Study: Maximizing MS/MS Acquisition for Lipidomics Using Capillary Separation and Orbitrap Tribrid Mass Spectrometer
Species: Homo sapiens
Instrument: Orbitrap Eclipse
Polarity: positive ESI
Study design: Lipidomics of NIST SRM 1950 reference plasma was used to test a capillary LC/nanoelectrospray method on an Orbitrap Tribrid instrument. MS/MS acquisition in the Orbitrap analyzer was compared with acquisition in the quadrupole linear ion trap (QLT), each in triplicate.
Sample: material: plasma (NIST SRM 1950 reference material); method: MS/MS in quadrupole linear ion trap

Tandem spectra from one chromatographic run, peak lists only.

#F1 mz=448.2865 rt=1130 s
56.9600 26
171.1451 47
189.0701 46
199.1600 48
233.2550 30
234.1660 43
336.1581 65
391.2520 56
392.2621 100
413.3711 22

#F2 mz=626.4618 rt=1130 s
89.0340 16
123.0500 24
124.0321 12
132.9960 15
270.2191 20
355.0910 21
368.3270 52
369.3950 95
370.3810 100
453.3910 29

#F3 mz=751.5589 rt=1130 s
86.0820 4
104.0790 4
184.0130 100
185.0710 15
734.5040 2

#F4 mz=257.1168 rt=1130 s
57.0201 100
58.0081 34
104.1011 3
201.0291 6
202.0461 20

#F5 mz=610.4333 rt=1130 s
172.9521 21
184.0551 100
188.9610 13
239.1241 12
299.0320 19
313.1860 88
331.1010 78
349.1750 25
355.1190 69
557.3890 14

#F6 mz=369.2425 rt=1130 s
57.0151 81
57.9491 18
149.0771 11
167.0420 10
202.0831 11
257.0990 25
258.0960 57
300.0681 14
313.1940 22
314.2270 100

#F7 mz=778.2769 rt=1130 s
81.0390 10
83.0650 12
88.1011 21
95.0980 17
109.1050 12
142.1521 100
184.0900 74
490.0490 35
581.2660 26
742.1871 11

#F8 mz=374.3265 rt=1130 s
56.9950 13
69.0561 16
95.1120 10
121.0360 11
127.0820 12
135.1030 10
213.1880 100
247.2610 16
265.2570 26
339.3210 24

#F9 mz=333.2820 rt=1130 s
56.9310 85
70.9970 61
81.0310 45
95.0471 70
97.0411 99
119.0461 84
133.0550 100
148.9140 65
277.1300 50
315.2880 79

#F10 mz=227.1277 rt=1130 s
55.0111 100
56.9470 11
69.0500 15
73.0230 17
81.0800 6
83.0161 52
95.0741 8
97.0900 6
121.0171 7
209.1411 10

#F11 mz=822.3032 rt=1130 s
81.0441 15
95.0030 26
109.1310 12
128.0350 12
139.9991 21
168.0961 24
184.0470 100
264.2440 9
308.2941 16
490.0691 20

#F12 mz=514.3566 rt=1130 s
70.9911 7
88.1020 18
97.0980 9
100.0891 8
104.0770 10
111.0810 12
151.0710 100
184.0850 10
231.0600 19
417.4131 62

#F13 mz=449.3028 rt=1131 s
71.0630 9
137.0360 9
141.1600 22
149.0060 10
337.1420 9
338.1900 28
393.2720 15
394.2520 100
415.1660 9
432.4040 9

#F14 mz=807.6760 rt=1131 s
184.0870 30
185.0190 4
295.2201 29
313.1420 100
331.1650 12
551.3491 7

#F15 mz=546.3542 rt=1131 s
86.1100 11
104.1180 100
105.0520 12
146.9861 8
159.0280 2
184.0771 72
185.0710 16
341.3810 8
487.3560 75
528.4360 17

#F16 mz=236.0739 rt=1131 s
55.9271 27
56.9760 36
95.0640 51
104.0120 34
105.0051 14
133.0360 14
140.9521 52
179.1060 17
180.1200 31
219.0190 100

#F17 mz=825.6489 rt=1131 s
104.0711 9
158.9610 10
173.0540 18
181.0091 9
184.0220 100
184.9491 22
198.9801 9
313.2660 58
331.1630 65
349.2530 26

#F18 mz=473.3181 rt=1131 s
81.0471 3
109.1001 3
184.0060 3
231.1070 5
305.2140 3
361.1530 25
417.2940 100
427.3160 3
455.3161 7
456.1540 10

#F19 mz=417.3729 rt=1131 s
56.9961 9
69.0011 11
71.0510 7
83.0380 11
111.0591 9
119.0990 13
120.1111 7
148.9880 6
151.0641 100
399.3221 6

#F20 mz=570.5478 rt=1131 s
71.0920 42
80.9951 49
89.0620 40
95.1200 72
109.0981 45
133.1380 44
184.1100 100
272.2810 54
314.1140 62
332.2170 59

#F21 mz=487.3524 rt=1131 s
74.0671 38
320.1950 17
341.2810 20
347.3100 56
347.6740 18
375.2100 35
376.1480 100
432.2580 80
453.3781 31
471.2981 39

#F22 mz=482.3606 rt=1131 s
71.0460 4
86.1221 4
88.9911 10
104.1021 100
133.1310 10
177.1020 4
184.1160 41
283.1650 6
341.3321 38
464.2950 10

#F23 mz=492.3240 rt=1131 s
71.0421 5
85.0751 8
102.1301 24
140.9671 19
158.9770 7
307.1981 19
363.1560 100
419.2440 58
474.3180 5
475.3210 13

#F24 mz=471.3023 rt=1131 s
56.9781 11
75.1020 2
95.0751 3
131.1180 5
359.1451 60
415.3250 100
453.4110 3
454.1460 6
454.4740 3

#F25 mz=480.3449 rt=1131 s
86.0701 24
104.0731 100
124.9861 13
180.9950 22
184.0201 46
240.1630 29
242.1220 12
339.3040 54
444.3831 21
462.3951 25

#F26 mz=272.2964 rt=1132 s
57.0140 81
58.0381 62
66.9440 53
71.0781 53
81.0360 53
95.0370 64
97.0861 77
121.1190 95
135.1040 69
254.2190 100

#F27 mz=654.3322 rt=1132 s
184.0410 7
185.2050 7
485.1300 6
487.2240 5
525.2580 8
526.2300 19
581.3651 14
582.3060 100
637.3771 7
638.3400 78

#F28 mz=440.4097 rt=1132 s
104.0890 4
123.0800 4
184.0530 8
283.2570 14
300.1960 10
340.3831 50
384.2510 5
405.3610 5
422.4131 6
440.4150 100

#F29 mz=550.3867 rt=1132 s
104.1021 65
166.9451 23
184.0170 60
221.0820 65
225.0730 49
239.0870 100
295.0341 32
299.0551 39
369.1540 35
491.2690 23

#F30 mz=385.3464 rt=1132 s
72.9301 21
91.0940 16
149.0520 26
167.0511 15
221.0910 44
225.0670 100
227.0760 20
239.0011 45
299.0540 29
367.3660 20

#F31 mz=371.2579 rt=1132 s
57.0241 44
73.0431 42
91.0841 39
101.0950 51
111.0680 82
129.0520 100
147.0350 42
285.0200 62
315.1541 27
371.2600 37

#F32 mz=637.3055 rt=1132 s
184.1210 18
337.0820 4
393.1620 6
394.1281 5
469.1020 2
470.1360 4
525.2061 11
526.2610 30
581.3300 13
582.2690 100

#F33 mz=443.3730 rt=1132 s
69.0910 26
137.0470 15
201.1021 39
203.1140 61
221.1290 23
239.0611 32
331.1620 19
387.2881 100
425.3240 22
443.3750 85

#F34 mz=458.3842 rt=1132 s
109.1200 21
127.0900 100
153.0480 17
159.0220 17
181.1570 49
185.0280 13
198.9991 29
203.1481 54
381.3520 16
402.2550 31

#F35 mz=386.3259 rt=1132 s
56.9820 24
104.9530 23
149.0040 29
226.9980 47
239.1390 22
241.0341 25
301.0150 23
327.2791 97
331.1331 100
369.3070 44

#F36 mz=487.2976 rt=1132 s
56.9330 5
146.9491 7
203.1221 3
315.3110 4
319.1440 18
341.2830 7
346.3730 47
375.1760 78
431.3011 100
469.3200 4

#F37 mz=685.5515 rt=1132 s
119.0311 3
123.1470 4
184.1070 14
226.0401 3
272.2250 3
327.2570 9
355.1820 6
359.0820 7
430.2291 4
570.6110 100

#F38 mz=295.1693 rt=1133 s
56.9961 42
91.0970 20
95.0601 6
221.1951 10
225.0550 100
226.9491 16
239.1600 35
249.1490 7
277.1711 8
295.1710 64

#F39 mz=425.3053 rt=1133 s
57.0031 50
69.0411 55
83.0980 24
85.0330 23
95.0760 25
139.0580 28
203.0641 59
233.1460 30
313.2541 38
369.1920 100

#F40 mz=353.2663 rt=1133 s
56.9841 100
57.9510 24
80.9820 27
172.9640 22
241.1510 67
242.0930 93
297.1370 30
298.1310 97
313.1840 24
336.2210 43

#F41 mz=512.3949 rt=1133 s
81.0660 5
86.1020 10
88.1100 5
104.1140 81
123.1550 5
133.1060 6
184.0280 100
256.2310 8
436.4571 7
494.3920 22

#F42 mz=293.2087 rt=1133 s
56.9491 24
68.9881 48
83.0370 20
95.1000 19
97.0920 17
101.0161 32
109.0591 17
123.0331 100
139.0981 17
149.0641 19

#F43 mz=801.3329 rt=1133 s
81.0990 11
86.0171 22
87.0910 6
95.0690 7
184.0800 100
262.0560 5
266.2061 5
267.3260 52
310.3120 36
368.2361 9

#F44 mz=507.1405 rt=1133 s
85.0290 6
86.0400 7
104.1031 100
123.0300 58
123.9980 13
183.9671 34
381.9770 6
384.4450 5
412.0680 12
490.3421 10

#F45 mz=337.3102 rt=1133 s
56.9850 68
69.0210 40
70.9930 28
81.0290 42
82.9830 50
95.0551 73
97.1130 39
109.0950 42
281.1620 100
319.2961 39

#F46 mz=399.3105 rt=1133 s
56.9180 100
71.0770 78
83.0011 67
101.1070 69
199.0580 93
321.2730 76
338.3240 64
339.2170 80
363.3000 74
381.3360 79

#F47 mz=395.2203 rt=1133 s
57.0120 36
69.0721 33
81.0410 34
95.0600 55
97.0620 30
109.0960 38
313.2201 51
331.1120 59
339.2201 100
362.1870 45

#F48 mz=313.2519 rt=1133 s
57.0121 98
71.0920 2
91.0691 100
99.0370 3
149.0170 48
201.0121 10
225.0880 3
257.1081 43

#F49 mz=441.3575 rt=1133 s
56.9260 34
99.0561 52
109.0250 36
153.0401 30
159.0040 100
181.0520 57
199.1730 28
265.2810 44
381.3680 92
385.2640 57

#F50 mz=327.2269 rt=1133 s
56.9930 58
66.9430 100
71.0500 32
83.0340 21
85.0100 81
95.0780 45
98.9790 93
113.0250 61
233.0491 29
309.2141 24

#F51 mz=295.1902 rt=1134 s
57.0460 30
73.0331 22
81.0430 5
91.0421 21
95.0880 7
221.1790 10
225.0051 100
227.0350 15
239.0820 13
277.1270 6

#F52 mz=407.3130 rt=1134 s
57.0151 23
83.0490 6
95.1251 6
97.0680 6
165.0271 7
239.1600 19
295.1801 71
351.2420 100
361.2880 13
389.3090 6

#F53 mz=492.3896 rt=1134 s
56.9641 13
71.0701 17
85.0790 36
113.0281 6
141.0331 100
159.0390 37
307.0630 9
363.1251 58
419.2520 30
475.3290 8

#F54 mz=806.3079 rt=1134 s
81.0191 21
83.0900 15
109.0711 21
184.0840 100
266.3070 10
292.3640 11
489.9990 20
588.1850 15
770.2460 15
788.3660 11

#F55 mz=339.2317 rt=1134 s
57.0011 36
69.0481 37
81.0590 22
83.0770 34
95.0900 31
109.1180 20
111.1190 19
188.9530 18
283.1291 100
321.2401 22

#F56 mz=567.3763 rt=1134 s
86.0920 6
104.0751 41
291.1051 8
347.1801 21
384.3070 8
403.2050 7
455.1860 18
508.3711 100
511.3180 29
549.4230 10

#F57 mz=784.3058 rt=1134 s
81.0210 5
95.0721 7
123.1561 5
184.0611 100
185.0620 7
263.0540 4
267.2491 52
292.2921 4
306.2430 9
310.2921 25

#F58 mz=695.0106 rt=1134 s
356.7161 25
384.8570 32
426.8020 34
468.8000 48
510.7000 23
511.0301 70
525.9520 61
553.0420 100
584.9410 29
634.8210 23

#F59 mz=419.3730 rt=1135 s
56.9701 44
71.0910 82
85.0741 43
89.0980 22
123.0670 10
148.9890 89
251.0020 32
283.3430 9
307.1140 54
363.2191 100

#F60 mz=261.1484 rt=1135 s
56.9590 36
95.0611 30
107.1250 21
121.0080 45
145.1190 22
149.0000 100
158.9710 28
187.0620 22
218.8991 22
243.1251 42

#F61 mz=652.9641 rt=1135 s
356.8580 15
384.8280 40
426.8880 43
468.7621 49
483.8311 18
510.9350 47
525.7410 28
526.1510 25
553.0140 100
584.9840 29

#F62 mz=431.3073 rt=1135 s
72.9960 2
90.9080 2
119.1031 4
133.0830 4
135.0890 2
319.1960 10
344.9580 3
361.0131 5
375.3091 100
413.4050 4

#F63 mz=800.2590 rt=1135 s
70.9891 13
86.0510 10
148.9290 71
149.9491 22
150.9640 7
166.9391 15
183.9951 16
279.2010 6
626.1290 8
698.1530 100

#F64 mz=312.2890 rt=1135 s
56.9460 100
147.0530 22
149.0750 31
221.1210 45
222.0820 51
239.0970 40
240.0640 78
249.1600 79
267.0550 28
277.1710 32

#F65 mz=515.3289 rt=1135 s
125.0861 4
291.0400 4
301.2050 3
347.1320 27
385.1700 7
403.2411 100
413.2800 28
441.2321 9
459.2981 69
497.3340 7

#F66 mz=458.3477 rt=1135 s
109.0430 27
127.0380 100
153.1040 22
159.0341 34
181.0320 54
199.1420 37
203.0201 57
308.2921 21
381.2801 20
402.2510 41

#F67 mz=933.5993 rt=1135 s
185.0240 18
188.9680 18
311.0231 18
325.0360 29
338.1960 18
339.1990 100
353.0131 18
393.0710 27
395.0620 60
651.4390 27

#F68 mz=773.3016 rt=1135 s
184.0170 100
184.9340 27
220.9540 33
225.0960 37
226.1031 22
239.0920 44
298.9601 28
300.2491 24
490.9071 29
618.6550 21

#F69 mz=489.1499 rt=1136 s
105.0210 22
123.0390 18
264.8850 17
321.0551 17
377.2940 100
410.9740 12
411.3190 10
433.3320 47
454.4601 7
471.3080 38

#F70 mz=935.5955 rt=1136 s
326.8690 7
327.2361 100
339.0950 24
340.0891 7
341.0980 17
368.9960 8
395.0540 18
397.0310 14
499.0920 8
653.2791 8

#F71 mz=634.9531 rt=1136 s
356.7950 43
371.7800 22
384.7570 71
398.9000 28
400.0240 36
426.8091 100
468.8600 73
510.9660 98
525.7711 47
553.0090 97

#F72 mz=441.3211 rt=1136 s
82.9811 40
99.1060 51
102.0360 59
123.0021 37
159.0441 76
216.1900 57
285.2180 40
335.2210 36
382.3911 100
386.1790 62

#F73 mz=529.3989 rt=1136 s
86.0810 5
104.1281 76
184.0690 100
258.0820 3
346.3500 3
417.2120 6
473.2570 5
511.4140 21

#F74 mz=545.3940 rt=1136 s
86.0390 9
105.1200 8
184.0860 100
184.9850 9
433.2840 8
457.2241 11
485.3091 6
486.2990 37
489.3250 13
527.4041 30

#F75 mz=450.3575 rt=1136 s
58.9810 10
59.9470 100
71.0301 4
123.1340 2
141.1171 4
149.0121 14
167.1061 3
432.3700 2

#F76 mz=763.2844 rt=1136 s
97.1170 40
112.0721 24
183.9991 37
241.3011 35
284.1031 25
327.3240 36
489.9050 95
490.9991 75
533.9210 46
745.2880 100

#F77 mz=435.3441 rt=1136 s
56.9650 13
71.0680 20
80.9420 20
83.1120 5
94.0490 6
148.9940 100
166.9760 16
198.1280 5
206.1060 5
278.1690 18

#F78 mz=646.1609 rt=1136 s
69.0581 30
74.0791 9
83.1010 21
142.1210 9
168.1140 21
184.0610 7
186.1680 12
490.0540 100
533.8350 19
534.1771 11

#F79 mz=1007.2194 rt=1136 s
356.7780 70
384.7590 100
399.7910 36
426.8661 67
468.8661 69
483.7830 39
510.9580 62
525.8691 59
553.0120 74
623.0441 34

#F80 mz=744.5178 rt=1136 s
68.9811 20
83.0001 20
96.9951 19
111.0891 9
184.0551 80
240.2860 27
266.1681 16
490.1241 100
534.0640 34
700.4490 7

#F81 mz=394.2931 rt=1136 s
56.9891 18
57.9930 7
71.0141 24
72.0861 12
149.0020 60
149.9881 81
150.9850 100
151.9910 34
168.0421 9
169.0800 11

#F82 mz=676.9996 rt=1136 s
384.7710 88
399.9021 30
426.7881 79
441.9560 24
468.9001 76
483.6820 15
489.3540 18
510.9081 100
525.9620 60
553.0010 70

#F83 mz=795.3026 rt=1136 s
183.9820 33
317.2160 45
345.0400 25
405.3510 90
565.1960 40
583.2020 25
612.4741 100
613.0750 25
642.3850 28
729.7830 31

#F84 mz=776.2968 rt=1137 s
83.0600 5
140.0510 10
154.1040 8
184.0461 19
252.2110 7
280.2470 100
384.7570 7
426.9051 5
510.8931 9
579.0710 7

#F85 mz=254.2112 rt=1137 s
67.0420 38
68.9870 28
81.1100 37
83.1160 25
93.0601 21
95.1261 100
97.1271 20
109.1220 43
121.1130 39
135.1230 39

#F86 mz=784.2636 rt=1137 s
81.0200 11
86.0880 9
95.0590 10
184.1130 100
235.2261 9
267.2420 21
292.2981 20
306.3600 28
310.2811 19
601.3570 8

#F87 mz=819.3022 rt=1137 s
80.9941 22
85.0101 17
95.0770 20
164.8870 15
184.0350 85
280.3210 20
299.3600 18
429.2881 100
537.0700 18
636.5780 28

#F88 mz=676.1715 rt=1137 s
81.0650 100
95.0500 85
136.9920 17
180.0551 55
184.1320 75
198.0920 78
383.8060 28
509.8840 21
524.8660 25
552.1070 22

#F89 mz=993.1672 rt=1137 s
149.0360 57
356.8010 42
384.8400 55
412.8521 72
454.7990 61
496.8531 52
511.9050 58
525.8480 33
538.9091 100
620.8870 87

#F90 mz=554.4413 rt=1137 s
81.0601 17
83.0261 16
123.0810 30
198.1680 19
297.2631 13
298.1730 17
337.3050 14
354.4110 100
413.3420 26
436.3690 39

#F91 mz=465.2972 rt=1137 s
74.0561 100
75.0930 18
149.0701 5

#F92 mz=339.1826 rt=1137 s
56.9680 33
170.9731 68
175.0121 60
181.0101 30
185.0291 93
189.0290 100
199.0070 52
203.0311 44
283.1400 84
321.3380 48

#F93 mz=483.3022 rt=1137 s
125.1171 2
342.2560 2
371.1341 11
423.3281 2
427.2881 100

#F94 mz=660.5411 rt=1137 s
148.9661 4
183.9990 7
270.3240 100
277.1520 10
295.2250 5
313.2241 19
351.2230 6
369.3620 4
511.4231 6
589.7100 5

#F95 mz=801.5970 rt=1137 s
71.0500 20
149.0130 100
149.9971 54
151.0410 27
167.0051 19
167.9780 10
184.0481 28
279.0830 7
698.4700 5
699.3460 9

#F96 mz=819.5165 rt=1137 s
86.0731 12
95.0490 14
96.9621 12
123.1150 18
184.1040 100
245.1490 19
299.2230 14
328.3241 12
429.2600 96
636.5001 14

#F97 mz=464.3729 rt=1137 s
74.1011 100
75.0360 18
149.0210 3

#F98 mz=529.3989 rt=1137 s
88.0601 11
104.0490 76
105.0301 18
184.0740 100
184.9730 15
362.2770 13
417.2480 21
418.2891 74
474.2921 45
512.3870 21

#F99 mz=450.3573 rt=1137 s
56.9561 4
58.9340 10
59.9821 100
60.9370 16
71.0240 4
141.0840 4
148.9640 12
149.9750 4
395.3080 10
433.2930 7

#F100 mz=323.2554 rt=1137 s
56.9080 52
95.0590 97
97.0330 58
99.0350 38
109.1490 55
121.1161 40
123.0580 71
227.2020 46
267.0510 78
305.1180 100

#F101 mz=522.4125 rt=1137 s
86.0871 6
104.1060 71
132.1570 8
148.9910 3
184.1071 100
223.0740 4
224.9101 3
311.3281 5
339.3080 4
504.4650 15

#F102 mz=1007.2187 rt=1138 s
355.7631 75
382.7750 66
383.8060 81
398.7660 48
425.8451 83
467.8200 62
509.9521 50
524.9050 68
551.9790 100
622.1370 41

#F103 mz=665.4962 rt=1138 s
184.1280 43
353.2110 100
409.2361 45
413.2860 4
533.4561 4
541.4501 4
553.1060 5
577.2830 4
620.1200 4
647.4750 8

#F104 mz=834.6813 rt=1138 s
184.0180 100
356.7491 24
384.8210 32
427.0741 12
440.7310 12
468.7760 17
483.9000 17
525.8791 13
552.4030 13
622.9440 13

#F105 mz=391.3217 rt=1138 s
66.0820 2
71.9910 33
76.9870 3
79.9530 2
80.9000 2
167.1280 100

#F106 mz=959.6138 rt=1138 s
185.0070 18
199.0640 18
310.9980 22
325.0610 21
337.1131 31
339.1520 75
353.0041 14
393.1040 29
395.1041 39
959.6150 100

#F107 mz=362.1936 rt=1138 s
211.0321 9
212.0950 4
305.1611 6
306.1500 20
321.1551 11
334.2860 7
339.1111 5
344.2791 3
345.2020 4
362.1920 100

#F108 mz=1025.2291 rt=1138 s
356.6570 43
398.9270 66
426.8880 44
468.6741 100
483.8241 40
510.9651 42
542.8880 44
552.9760 44
584.9291 36
623.0551 59

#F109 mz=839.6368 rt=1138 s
184.0820 9
402.4520 2
413.3360 19
449.3930 100
450.0800 3
656.6800 2

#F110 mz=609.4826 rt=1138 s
150.9890 11
152.0460 6
184.0501 5
326.8661 4
327.2610 100
327.8730 4
463.2400 4
497.3121 6
553.3260 7
591.4090 6

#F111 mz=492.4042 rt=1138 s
59.9821 12
85.0471 14
86.0270 12
104.1330 100
148.9610 16
184.0641 48
193.0381 12
270.0080 15
453.2411 14
476.3740 12

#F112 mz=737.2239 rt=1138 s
86.0820 83
95.0290 22
183.9761 44
363.1520 21
413.2480 39
505.3540 27
547.1711 24
613.7160 30
677.4221 100
718.9880 21

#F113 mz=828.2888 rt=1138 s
87.0180 8
121.1180 9
146.9641 16
184.1100 25
307.2850 100
341.1411 10
413.2690 8
438.3591 11
645.2710 7
769.3990 8

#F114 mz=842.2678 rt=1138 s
184.0461 100
321.2521 29
572.1460 27
597.9810 46
656.2081 23
686.1721 37
712.1940 34
725.9620 78
726.3770 52
824.3580 34

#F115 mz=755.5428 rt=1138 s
83.1090 10
95.1200 8
184.0960 54
184.9711 17
301.0810 13
340.1771 17
365.2350 71
413.2751 59
570.5660 100
572.5270 9

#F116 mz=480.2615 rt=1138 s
89.0640 100
90.0260 30
170.9990 14
184.9850 27
188.9771 22
199.0390 17
202.9881 12
223.0261 9
337.2850 22
339.2580 40

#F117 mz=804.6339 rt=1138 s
301.3080 13
302.2890 7
413.3910 93
414.1790 100

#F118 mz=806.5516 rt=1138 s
184.0551 10
301.1801 8
302.1740 11
303.1480 6
304.1250 2
413.3360 41
414.3120 100
415.2590 99
416.2920 50
788.2300 2
